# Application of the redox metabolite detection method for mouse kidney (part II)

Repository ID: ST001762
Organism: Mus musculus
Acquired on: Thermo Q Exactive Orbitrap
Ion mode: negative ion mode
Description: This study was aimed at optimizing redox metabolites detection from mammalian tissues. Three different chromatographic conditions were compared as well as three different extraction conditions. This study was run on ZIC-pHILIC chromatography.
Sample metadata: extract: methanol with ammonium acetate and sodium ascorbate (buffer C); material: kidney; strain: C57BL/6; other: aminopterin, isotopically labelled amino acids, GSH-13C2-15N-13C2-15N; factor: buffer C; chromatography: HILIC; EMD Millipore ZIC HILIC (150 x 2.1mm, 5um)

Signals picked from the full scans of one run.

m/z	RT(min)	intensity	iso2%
254.010	5.05	3.1e5	-
168.030	5.05	3.1e5	-
110.025	5.05	2.1e5	-
338.972	5.05	2.0e5	-
443.108	5.05	1.3e5	-
450.084	5.05	1.3e5	-
153.067	5.05	1.2e5	-
223.028	5.05	1.1e5	-
591.106	5.05	7.5e4	-
440.051	5.07	2.1e5	-
289.050	5.07	1.8e5	-
509.071	5.07	1.4e5	-
328.046	5.07	1.2e5	-
449.056	5.07	1.2e5	-
110.061	5.09	5.1e5	-
503.080	5.09	4.2e5	-
401.083	5.09	3.4e5	-
101.061	5.09	3.2e5	-
245.078	5.09	3.0e5	-
104.043	5.09	2.4e5	-
294.179	5.09	1.8e5	-
188.039	5.09	1.8e5	-
199.072	5.09	1.7e5	-
305.959	5.09	1.6e5	-
423.065	5.09	1.1e5	-
234.024	5.09	1.1e5	-
121.041	5.09	9.6e4	-
255.032	5.09	9.1e4	-
281.114	5.09	9.1e4	-
411.110	5.09	7.7e4	-
124.040	5.12	3.9e5	-
92.051	5.12	3.0e5	-
114.936	5.12	3.0e5	-
354.013	5.12	1.9e5	-
98.025	5.12	1.8e5	-
198.041	5.12	1.7e5	-
337.016	5.12	1.6e5	-
251.104	5.12	1.5e5	-
225.052	5.12	1.3e5	-
431.588	5.12	1.1e5	-
267.233	5.12	1.0e5	-
126.020	5.12	9.7e4	-
340.970	5.12	9.2e4	-
764.569	5.12	8.7e4	-
412.031	5.12	8.0e4	-
247.040	5.12	7.9e4	-
375.045	5.12	7.7e4	-
283.069	5.12	7.3e4	-
91.022	5.14	6.9e5	-
450.052	5.14	2.6e5	-
253.038	5.14	2.3e5	-
89.002	5.14	2.2e5	-
144.976	5.14	2.1e5	-
221.012	5.14	1.1e5	-
278.034	5.14	9.7e4	-
225.063	5.14	9.6e4	-
253.119	5.14	9.1e4	-
351.051	5.14	9.1e4	-
254.220	5.14	7.8e4	-
297.244	5.14	7.2e4	-
282.065	5.17	2.9e5	-
336.073	5.17	2.0e5	-
523.068	5.17	1.9e5	-
349.060	5.17	1.7e5	-
424.034	5.17	1.7e5	-
228.205	5.17	1.4e5	-
245.114	5.17	1.4e5	-
96.970	5.17	1.1e5	-
409.063	5.17	1.1e5	-
259.046	5.17	1.0e5	-
347.073	5.17	9.9e4	-
239.060	5.17	9.0e4	-
238.128	5.17	8.0e4	-
508.076	5.17	7.9e4	-
246.034	5.17	7.5e4	-
155.054	5.19	4.3e5	-
324.094	5.19	1.8e5	-
294.048	5.19	1.1e5	-
288.041	5.19	8.5e4	-
334.061	5.19	8.3e4	-
189.052	5.19	7.6e4	-
239.202	5.19	7.6e4	-
402.086	5.19	7.5e4	-
197.006	5.22	3.4e5	-
347.061	5.22	2.7e5	-
72.993	5.22	1.7e5	-
157.087	5.22	1.3e5	-
504.084	5.22	1.3e5	-
83.014	5.22	1.2e5	-
272.021	5.22	1.1e5	-
114.020	5.22	1.0e5	-
307.955	5.22	7.6e4	-
294.055	5.24	2.2e5	-
405.079	5.24	1.3e5	-
224.000	5.24	1.3e5	-
254.046	5.24	1.2e5	-
566.082	5.24	1.0e5	-
449.056	5.24	9.4e4	-
244.131	5.24	8.7e4	-
263.041	5.27	2.4e5	-
